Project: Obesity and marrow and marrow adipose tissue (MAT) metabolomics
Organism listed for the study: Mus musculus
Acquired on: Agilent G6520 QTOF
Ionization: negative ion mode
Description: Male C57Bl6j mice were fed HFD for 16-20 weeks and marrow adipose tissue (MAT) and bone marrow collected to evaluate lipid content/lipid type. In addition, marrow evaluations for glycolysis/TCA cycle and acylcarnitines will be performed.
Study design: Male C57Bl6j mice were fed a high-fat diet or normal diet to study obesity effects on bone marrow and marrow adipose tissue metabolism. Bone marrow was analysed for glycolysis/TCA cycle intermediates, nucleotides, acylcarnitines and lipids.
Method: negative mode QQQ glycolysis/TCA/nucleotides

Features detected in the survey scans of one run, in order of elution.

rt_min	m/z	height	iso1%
31.42	328.965	8.6e2	-
31.44	440.876	8.6e2	39
31.44	446.240	7.5e2	-
31.44	622.329	7.3e2	-
31.46	338.898	9.8e2	-
31.46	329.925	7.5e2	-
31.47	331.924	8.1e2	-
31.49	331.102	1.1e3	-
31.49	191.022	1.0e3	-
31.54	486.257	1.2e3	-
31.54	352.862	9.2e2	-
31.57	488.283	1.4e3	-
31.57	265.151	1.1e3	-
31.59	250.982	1.4e3	-
31.59	293.181	9.8e2	-
31.59	445.240	7.8e2	-
31.61	214.914	8.9e2	-
31.64	270.902	1.2e3	-
31.64	486.253	9.7e2	-
31.64	472.247	9.1e2	-
31.66	331.103	1.2e3	-
31.66	297.032	9.6e2	-
31.66	257.823	8.8e2	-
31.67	233.063	9.9e2	-
31.67	250.040	9.8e2	-
31.67	285.099	8.8e2	-
31.67	394.979	8.7e2	-
31.67	527.281	7.9e2	-
31.69	280.986	1.1e3	-
31.69	194.985	8.6e2	-
31.71	212.931	1.5e3	-
31.71	317.098	8.6e2	-
31.71	635.360	8.4e2	-
31.72	293.894	1.2e3	-
31.72	291.103	7.8e2	-
31.76	488.274	1.0e3	-
31.76	276.057	9.2e2	-
31.77	253.021	1.4e3	-
31.79	348.881	8.8e2	-
31.79	517.277	7.8e2	-
31.81	316.068	1.2e3	-
31.82	270.906	1.3e3	-
31.82	517.285	1.1e3	-
31.82	297.034	8.1e2	-
31.84	326.022	1.1e3	-
31.84	171.139	7.4e2	-
31.86	297.030	8.6e2	-
31.86	214.917	8.4e2	-
31.87	119.021	1.6e3	-
31.91	472.252	1.1e3	-
31.91	195.033	9.6e2	-
31.91	293.896	9.5e2	-
31.92	263.058	1.0e3	-
31.92	257.822	8.7e2	-
31.94	253.016	1.3e3	-
31.94	177.043	1.2e3	-
31.95	470.260	1.4e3	-
31.95	502.258	9.2e2	-
31.97	293.892	1.2e3	-
31.97	329.093	1.2e3	-
31.97	442.865	8.1e2	-
31.97	517.275	7.6e2	53
31.99	433.298	1.3e3	-
32.00	341.036	1.5e3	-
32.04	233.061	9.8e2	-
32.04	444.982	8.9e2	-
32.05	488.282	1.2e3	-
32.05	260.922	9.0e2	-
32.05	365.032	8.8e2	36
32.07	212.932	1.6e3	-
32.09	317.095	8.3e2	-
32.10	515.285	1.1e3	-
32.12	293.896	9.8e2	-
32.12	285.103	9.8e2	-
32.12	297.156	7.7e2	-
32.14	388.136	1.1e3	-
32.14	191.022	9.1e2	-
32.15	294.892	9.8e2	-
32.17	370.870	1.3e3	-
32.22	270.905	1.4e3	-
32.22	250.044	9.9e2	-
32.22	389.130	8.2e2	-
32.24	155.949	9.7e2	-
32.27	288.067	1.2e3	-
32.27	196.905	8.2e2	-
32.27	622.328	7.5e2	-
32.30	326.026	1.1e3	-
32.34	250.982	1.6e3	-
32.34	352.861	9.0e2	-
32.35	356.998	1.4e3	32
32.37	470.259	1.2e3	-
32.37	209.068	1.1e3	-
32.37	263.058	9.7e2	-
32.39	227.202	1.1e3	-
32.39	273.886	7.7e2	-
32.40	430.978	1.6e3	-
32.40	293.893	1.3e3	-
32.40	529.294	1.1e3	-
32.40	325.183	9.5e2	-
32.40	444.979	8.7e2	-
